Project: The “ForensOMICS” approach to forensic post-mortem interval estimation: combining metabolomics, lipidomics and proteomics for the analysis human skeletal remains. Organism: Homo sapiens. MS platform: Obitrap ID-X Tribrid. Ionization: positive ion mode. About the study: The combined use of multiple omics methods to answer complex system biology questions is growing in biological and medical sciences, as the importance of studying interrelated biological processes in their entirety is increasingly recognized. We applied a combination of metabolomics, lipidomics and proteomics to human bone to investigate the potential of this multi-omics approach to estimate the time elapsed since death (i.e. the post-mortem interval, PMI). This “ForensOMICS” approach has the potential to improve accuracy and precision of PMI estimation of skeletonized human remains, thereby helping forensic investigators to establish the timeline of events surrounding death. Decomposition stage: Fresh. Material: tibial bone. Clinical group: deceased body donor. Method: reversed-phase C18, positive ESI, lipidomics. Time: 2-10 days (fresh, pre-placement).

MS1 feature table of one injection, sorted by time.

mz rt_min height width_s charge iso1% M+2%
655.4910 4.83 1.5e6 6 1 45 -
836.6241 4.83 1.5e6 9 1 51 -
841.5789 4.83 9.4e5 6 1 66 -
647.4858 4.83 7.7e5 6 1 45 -
872.6809 4.83 7.4e5 9 1 47 -
898.6961 4.83 7.4e5 11 1 56 -
824.6237 4.83 7.4e5 10 1 58 -
795.6167 4.83 7.3e5 9 - - -
591.4980 4.83 6.3e5 7 1 37 -
850.6399 4.83 6.1e5 11 - - -
616.4945 4.83 5.7e5 7 - - -
957.6997 4.83 5.3e5 7 1 52 -
954.7577 4.83 5.2e5 11 - - -
798.6079 4.83 4.8e5 9 - - -
915.6900 4.83 4.6e5 10 1 65 -
951.7310 4.83 4.4e5 8 - - -
784.5911 4.83 4.4e5 9 1 71 -
801.5831 4.83 4.3e5 14 - - -
804.6063 4.83 4.3e5 7 1 51 -
640.5147 4.83 4.2e5 8 1 42 -
829.5786 4.83 4.2e5 9 1 67 -
742.5822 4.83 4.1e5 13 1 48 -
800.5759 4.87 6.4e5 11 - - -
792.5988 4.87 4.5e5 13 - - -
866.6698 4.88 1.8e6 6 1 60 24
756.6345 4.88 8.5e5 6 - - -
698.5921 4.88 4.4e5 8 1 68 -
900.7100 4.88 4.3e5 12 1 54 -
650.5354 4.89 1.9e6 8 1 39 -
678.5662 4.89 8.9e5 11 1 43 -
864.6551 4.89 8.4e5 9 1 60 -
926.7274 4.89 5.5e5 11 1 65 -
810.6452 4.89 5.1e5 13 - - -
854.6700 4.89 4.0e5 6 - - -
694.5612 4.90 6.6e5 13 - - -
463.3788 4.90 5.5e5 9 - - -
820.6295 4.90 5.5e5 6 1 45 -
508.4360 4.92 1.5e6 7 1 35 -
644.5449 5.05 5.1e5 24 1 51 -
597.7506 5.05 4.2e5 5 - - -
621.7700 5.05 4.0e5 6 3 117 -
776.5763 5.09 1.3e6 14 - - -
978.7585 5.16 1.2e6 8 1 67 -
1168.8492 5.16 7.2e5 5 - - -
777.5808 5.16 7.2e5 13 - - -
954.7573 5.16 6.9e5 15 - - -
1124.8228 5.16 6.8e5 7 - - -
820.6294 5.16 6.3e5 9 1 53 -
1096.7918 5.16 5.4e5 4 - - -
727.0250 5.16 5.1e5 6 - - -
1004.7730 5.16 4.4e5 8 1 71 -
554.4624 5.16 4.1e5 7 - - -
980.7734 5.18 1.4e6 8 1 60 -
628.5498 5.18 1.3e6 10 1 39 -
824.6589 5.18 1.1e6 6 1 46 -
952.7427 5.18 1.0e6 8 1 53 -
982.7874 5.18 8.5e5 6 1 36 -
852.6539 5.18 7.7e5 38 - - -
985.7300 5.18 7.4e5 12 1 53 -
1006.7893 5.18 7.2e5 5 1 62 -
823.6473 5.18 7.1e5 8 - - -
510.4364 5.18 6.8e5 6 1 35 -
466.4104 5.18 6.7e5 9 1 43 -
1008.8043 5.18 6.7e5 7 1 68 -
962.7632 5.18 6.7e5 7 - - -
959.7157 5.18 6.0e5 8 - - -
1052.7649 5.18 5.3e5 4 - - -
802.5923 5.18 5.2e5 5 1 59 -
983.7149 5.18 5.2e5 8 - - -
772.6155 5.18 5.0e5 4 - - -
600.5191 5.18 4.9e5 21 - - -
680.5818 5.18 4.6e5 7 1 46 -
798.6426 5.18 4.6e5 10 - - -
848.6602 5.18 4.5e5 7 1 62 -
964.7771 5.18 4.5e5 8 1 48 -
605.4746 5.25 5.9e5 8 1 52 -
622.1047 5.25 4.8e5 8 - - -
697.5251 5.26 7.8e5 6 1 43 -
547.4719 5.28 5.5e5 7 1 35 -
902.1259 5.29 4.6e5 5 - - -
603.4592 5.30 8.0e5 7 1 34 -
690.4948 5.30 6.6e5 18 - - -
778.5469 5.30 4.4e5 4 - - -
581.4772 5.30 4.0e5 7 - - -
631.4903 5.31 1.8e6 12 1 44 -
629.4740 5.31 1.5e6 9 1 44 -
627.5384 5.31 1.0e6 18 - - -
573.4875 5.31 9.2e5 12 1 37 -
880.1131 5.31 6.2e5 4 - - -
598.5037 5.31 5.0e5 12 - - -
829.6777 5.31 5.0e5 6 1 44 -
844.0845 5.31 5.0e5 4 2 59 -
642.5299 5.32 1.0e6 24 1 47 -
647.4854 5.33 6.9e5 8 - - -
670.5606 5.37 1.3e6 16 1 52 -
624.5194 5.37 1.2e6 13 - - -
703.5654 5.40 1.4e6 6 1 18 -
723.5409 5.40 6.2e5 6 - - -
625.5226 5.40 4.1e5 14 - - -
472.4362 5.43 9.1e5 6 1 28 -
1080.7964 5.43 7.1e5 9 - - -
963.7667 5.43 4.9e5 7 - - -
716.5515 5.43 4.9e5 6 - - -
717.5207 5.43 4.3e5 6 - - -
583.0755 5.43 4.2e5 6 - - -
668.5456 5.44 2.4e6 11 - - -
591.4979 5.44 1.8e6 19 - - -
615.4871 5.44 1.3e6 9 - - -
697.5800 5.44 1.3e6 11 - - -
540.4467 5.44 1.3e6 4 1 31 -
452.3949 5.44 1.2e6 4 1 24 -
378.3584 5.44 1.2e6 4 - - -
510.4363 5.44 1.1e6 4 1 28 -
408.3688 5.44 9.7e5 5 - - -
466.4104 5.44 9.6e5 4 1 36 -
557.4448 5.44 8.9e5 8 - - -
628.4990 5.44 8.3e5 9 - - -
645.4976 5.44 8.2e5 4 - - -
689.5241 5.44 7.4e5 3 - - -
364.3424 5.44 7.2e5 4 - - -
672.5254 5.44 6.7e5 8 - - -
850.6748 5.44 6.7e5 9 - - -
672.4891 5.44 6.5e5 8 - - -
848.6597 5.44 6.2e5 10 - - -
563.7371 5.44 6.2e5 4 - - -
436.3635 5.44 6.0e5 4 - - -
554.4621 5.44 5.9e5 4 - - -
1008.7380 5.44 5.9e5 5 - - -
791.5936 5.44 5.5e5 8 - - -
901.6249 5.44 5.5e5 8 - - -
993.7458 5.44 5.5e5 10 - - -
964.7105 5.44 5.4e5 8 - - -
788.6094 5.44 5.4e5 9 - - -
550.4189 5.44 5.2e5 4 - - -
1140.8174 5.44 5.0e5 4 - - -
760.5405 5.44 4.5e5 4 - - -
427.3784 5.44 4.5e5 7 - - -
558.4167 5.44 4.2e5 7 - - -
422.3483 5.44 4.2e5 5 - - -
733.5516 5.44 4.1e5 9 - - -
443.3352 5.44 4.1e5 2 - - -
814.6370 5.44 4.1e5 8 1 45 -
1008.8036 5.44 4.1e5 8 - - -
800.0582 5.46 8.4e5 15 - - -
866.0967 5.46 4.9e5 3 - - -
908.7159 5.46 4.3e5 16 - - -
673.4991 5.47 9.8e5 13 1 45 -
669.5489 5.47 8.8e5 12 - - -
734.5207 5.47 7.4e5 4 - - -
592.5014 5.47 6.8e5 17 - - -
878.6708 5.47 5.6e5 11 - - -
836.5871 5.47 5.2e5 4 - - -
580.4293 5.47 4.6e5 9 - - -
992.7422 5.52 8.6e5 4 - - -
534.0522 5.52 7.4e5 3 - - -
429.3729 5.52 5.9e5 4 - - -
756.5340 5.52 5.7e5 3 - - -
592.7536 5.52 5.5e5 4 3 68 -
1006.7884 5.52 4.6e5 12 1 78 -
601.9409 5.53 1.3e6 18 - - -
579.9278 5.53 1.1e6 41 - - -
840.6540 5.53 1.0e6 11 - - -
607.4930 5.54 1.5e6 10 1 46 -
948.7154 5.54 1.0e6 4 - - -
768.5975 5.54 9.1e5 11 1 53 -
1168.8480 5.54 8.5e5 3 - - -
730.5364 5.54 7.9e5 13 - - -
747.5677 5.54 7.6e5 14 - - -
976.7425 5.54 7.3e5 4 - - -
1081.7990 5.54 5.5e5 4 - - -
868.6845 5.54 5.4e5 8 - - -
965.7100 5.54 4.6e5 4 - - -
768.6343 5.55 4.1e5 16 - - -
378.3584 5.59 1.3e6 3 - - -
422.3845 5.59 1.3e6 3 - - -
563.0685 5.59 1.0e6 7 - - -
535.9019 5.59 9.6e5 3 - - -
476.4099 5.59 7.5e5 3 - - -
666.5300 5.59 5.3e5 11 1 52 -
778.5467 5.59 5.3e5 4 - - -
524.7086 5.59 4.8e5 4 - - -
622.4396 5.59 4.7e5 6 - - -
935.7354 5.59 4.6e5 19 - - -
585.4762 5.59 4.4e5 7 - - -
534.3868 5.59 4.2e5 3 - - -
657.5060 5.60 1.6e6 10 - - -
618.5170 5.60 1.1e6 10 - - -
798.6425 5.60 1.1e6 11 1 54 -
770.6126 5.60 1.0e6 11 1 50 -
960.7476 5.60 9.2e5 3 - - -
578.0782 5.60 7.1e5 4 - - -
510.4365 5.60 6.6e5 3 1 38 -
491.3742 5.60 6.1e5 3 2 52 -
698.5904 5.60 5.9e5 6 1 48 -
672.4891 5.60 5.5e5 7 - - -
862.6746 5.60 5.4e5 19 - - -
727.0249 5.60 4.3e5 3 - - -
809.6319 5.60 4.3e5 6 - - -
977.7461 5.60 4.2e5 6 - - -
964.7774 5.61 4.7e5 17 - - -
589.4825 5.62 5.4e5 10 - - -
634.5121 5.65 1.0e6 12 1 27 -
590.4821 5.65 8.3e5 7 - - -
1124.8230 5.65 7.7e5 7 - - -
575.4451 5.65 4.7e5 8 - - -
1106.8653 5.66 2.3e6 6 1 74 35
604.4969 5.66 1.5e6 5 1 40 -
554.3929 5.67 2.4e6 7 1 18 -
1061.8073 5.67 2.0e6 5 1 72 33
534.4087 5.67 1.1e6 7 - - -
619.5083 5.67 8.6e5 7 1 47 -
756.5524 5.67 5.3e5 6 - - -
569.3637 5.69 4.4e5 6 - - -
677.5590 5.70 1.5e6 9 - - -
1085.7937 5.70 8.6e5 6 - - -
564.4291 5.73 1.7e6 6 1 37 -
844.0843 5.76 4.8e5 10 2 66 -
633.5087 5.77 2.3e6 13 - - -
689.4915 5.77 2.3e6 14 - - -
644.4945 5.77 2.2e6 3 1 34 -
813.5734 5.77 2.1e6 4 1 44 -
592.4605 5.77 2.1e6 4 1 21 -
645.9675 5.77 2.0e6 3 2 43 -
623.4524 5.77 2.0e6 37 - - -
790.5885 5.77 1.9e6 3 1 40 11
755.5312 5.77 1.9e6 3 - - -
836.0871 5.77 1.8e6 3 2 58 -
571.4607 5.77 1.6e6 3 1 15 -
688.5206 5.77 1.6e6 4 1 32 -
992.7436 5.77 1.5e6 3 1 52 -
732.5468 5.77 1.5e6 3 1 45 -
615.4903 5.77 1.5e6 4 1 23 -
770.5498 5.77 1.4e6 5 - - -
496.4214 5.77 1.4e6 3 1 30 -
904.6906 5.77 1.4e6 5 1 56 -
777.5437 5.77 1.4e6 3 - - -
1124.8231 5.77 1.3e6 3 - - -
866.6702 5.77 1.2e6 3 1 45 -
1036.7706 5.77 1.2e6 3 1 55 -
1080.7970 5.77 1.2e6 3 1 59 -
799.5594 5.77 1.2e6 7 1 51 -
535.4002 5.77 1.2e6 27 - - -
857.5993 5.77 1.1e6 3 2 101 -
860.6642 5.77 1.1e6 8 1 53 -
584.4731 5.77 1.1e6 3 - - -
422.3847 5.77 1.1e6 4 1 35 -
1168.8492 5.77 1.1e6 3 1 69 -
838.6386 5.77 1.1e6 8 1 47 -
466.4107 5.77 1.1e6 3 - - -
655.4910 5.77 1.0e6 6 - - -
854.6697 5.77 1.0e6 19 - - -
880.1135 5.77 1.0e6 3 2 59 -
557.4448 5.77 1.0e6 3 - - -
776.5724 5.77 9.9e5 3 - - -
628.4995 5.77 9.8e5 3 1 31 -
834.6136 5.77 9.8e5 3 - - -
843.5844 5.77 9.7e5 3 1 33 -
794.6510 5.77 9.2e5 3 1 51 -
832.6342 5.77 9.2e5 3 1 28 -
964.7122 5.77 9.1e5 3 1 62 -
510.4368 5.77 9.1e5 2 - - -
563.4029 5.77 9.0e5 7 - - -
712.5082 5.77 9.0e5 5 - - -
901.6253 5.77 8.9e5 3 2 70 -
821.5697 5.77 8.7e5 3 2 88 -
513.4193 5.77 8.5e5 4 - - -
958.7324 5.77 8.1e5 3 1 40 -
1008.7387 5.77 8.0e5 3 1 80 -
1052.7660 5.77 7.9e5 3 1 44 -
1140.8182 5.77 7.5e5 3 1 59 -
656.4943 5.77 7.4e5 3 - - -
949.7189 5.77 7.4e5 3 - - -
1184.8440 5.77 7.3e5 4 - - -
932.7167 5.77 7.2e5 12 - - -
622.1046 5.77 7.1e5 3 - - -
808.6282 5.77 6.8e5 23 - - -
761.5907 5.77 6.8e5 9 1 52 -
658.4749 5.77 6.8e5 3 - - -
812.6231 5.77 6.7e5 21 1 75 -
602.4429 5.77 6.6e5 3 - - -
834.6468 5.77 6.4e5 3 - - -
760.5789 5.77 6.2e5 4 - - -
716.5524 5.77 6.1e5 5 - - -
554.4626 5.77 6.1e5 3 - - -
728.5878 5.77 6.0e5 3 - - -
727.0257 5.77 6.0e5 3 - - -
841.6573 5.77 5.9e5 8 - - -
592.5019 5.77 5.9e5 4 - - -
879.6105 5.77 5.5e5 5 - - -
744.5843 5.77 5.5e5 3 - - -
550.4193 5.77 5.4e5 8 - - -
888.6913 5.77 5.3e5 6 - - -
541.4509 5.77 5.2e5 3 - - -
928.7408 5.77 5.1e5 4 - - -
820.5977 5.77 5.1e5 3 - - -
419.3527 5.77 4.8e5 5 - - -
766.6187 5.77 4.8e5 10 1 42 -
887.6089 5.77 4.6e5 9 - - -
926.7261 5.77 4.5e5 27 - - -
568.7347 5.77 4.5e5 8 - - -
620.4374 5.77 4.4e5 5 - - -
760.5411 5.77 4.3e5 3 - - -
651.1210 5.77 4.2e5 4 3 85 -
700.5567 5.77 4.1e5 3 - - -
808.5701 5.77 4.1e5 6 - - -
817.6449 5.77 4.0e5 3 - - -
920.6865 5.78 7.0e5 3 1 65 -
876.6586 5.78 6.5e5 8 1 53 -
1096.7920 5.78 5.3e5 5 1 85 -
878.6367 5.78 4.6e5 7 - - -
631.4903 5.79 7.2e5 6 1 48 -
657.5058 5.79 1.0e6 11 - - -
711.5409 5.87 5.0e5 6 1 52 -
608.4962 5.89 5.9e5 8 1 40 -
701.5588 5.90 7.1e5 7 1 24 -
782.5686 5.90 6.2e5 6 1 48 -
629.4733 5.91 8.1e5 10 - - -
607.4929 5.92 1.5e6 8 - - -
583.0752 5.94 4.3e5 7 - - -
575.5030 5.95 6.7e5 5 1 34 -
650.5353 5.96 7.0e5 9 - - -
656.4944 5.98 5.5e5 9 - - -
636.7803 5.98 4.4e5 15 - - -
655.4907 6.02 1.3e6 8 - - -
715.5754 6.02 4.8e5 7 1 45 -
883.7036 6.02 4.3e5 15 - - -
820.6291 6.03 1.2e6 8 - - -
954.7577 6.03 1.1e6 26 - - -
880.6857 6.03 1.0e6 14 1 70 -
908.7161 6.03 9.3e5 11 - - -
619.5291 6.03 9.0e5 10 1 45 -
939.7671 6.03 7.9e5 28 - - -
943.7199 6.03 7.8e5 25 1 53 -
592.4192 6.03 7.7e5 5 - - -
905.6931 6.03 7.4e5 3 - - -
658.5613 6.03 6.6e5 6 1 37 -
985.7328 6.03 6.5e5 19 - - -
828.6551 6.03 5.3e5 10 1 51 -
855.6732 6.03 5.2e5 12 - - -
959.7183 6.03 5.0e5 11 - - -
957.6994 6.03 4.6e5 26 - - -
1003.7615 6.03 4.2e5 11 - - -
493.3890 6.03 4.1e5 4 - - -
602.5218 6.05 3.9e5 5 - - -
782.6493 6.14 7.2e5 12 1 51 -
533.7179 6.14 7.2e5 8 - - -
798.6819 6.14 5.6e5 5 1 44 -
911.7356 6.14 5.2e5 11 - - -
1007.7937 6.14 5.1e5 14 - - -
980.7741 6.15 1.8e6 21 - - -
571.9304 6.15 1.6e6 28 - - -
978.7587 6.15 1.6e6 7 1 59 -
835.5851 6.15 1.4e6 4 - - -
794.6132 6.15 1.3e6 12 1 49 -
780.6341 6.15 1.2e6 22 - - -
638.4714 6.15 1.2e6 5 - - -
966.7926 6.15 1.1e6 12 - - -
672.5767 6.15 1.1e6 7 1 37 -
644.5458 6.15 1.0e6 7 1 44 -
836.6598 6.15 1.0e6 18 1 58 -
992.8093 6.15 9.5e5 6 - - -
792.5625 6.15 9.3e5 10 - - -
1124.8233 6.15 9.3e5 3 1 67 -
941.7043 6.15 9.2e5 26 - - -
557.9147 6.15 8.9e5 37 - - -
1168.8495 6.15 8.7e5 3 1 60 -
906.7014 6.15 8.5e5 7 1 55 -
816.6415 6.15 7.7e5 3 1 35 -
772.6165 6.15 7.7e5 4 - - -
788.6103 6.15 7.4e5 5 - - -
969.7371 6.15 7.3e5 23 - - -
996.7687 6.15 7.2e5 16 1 58 -
840.6905 6.15 7.1e5 22 - - -
1008.8047 6.15 7.1e5 7 - - -
901.6252 6.15 6.8e5 4 2 82 -
624.4557 6.15 6.8e5 3 - - -
994.7531 6.15 6.8e5 6 1 59 -
747.5673 6.15 6.7e5 4 - - -
584.4365 6.15 6.4e5 11 1 43 -
993.7466 6.15 6.3e5 5 - - -
645.4977 6.15 6.0e5 4 - - -
1037.7740 6.15 5.9e5 4 - - -
866.7059 6.15 5.7e5 19 1 86 -
989.7827 6.15 5.2e5 7 - - -
754.6184 6.15 5.0e5 12 - - -
876.6930 6.15 5.0e5 7 1 75 -
983.7140 6.15 4.9e5 11 - - -
806.5703 6.15 4.9e5 5 1 47 -
1096.7920 6.15 4.8e5 4 - - -
614.4478 6.15 4.8e5 4 - - -
800.6547 6.15 4.6e5 13 - - -
778.5468 6.15 4.5e5 4 - - -
777.5814 6.15 4.4e5 5 - - -
820.6666 6.15 4.4e5 5 1 49 -
510.4001 6.15 4.3e5 3 - - -
921.7561 6.15 4.2e5 3 - - -
554.4625 6.15 4.1e5 4 - - -
1005.7776 6.15 4.1e5 11 - - -
946.1528 6.15 4.0e5 3 - - -
986.7631 6.15 4.0e5 5 - - -
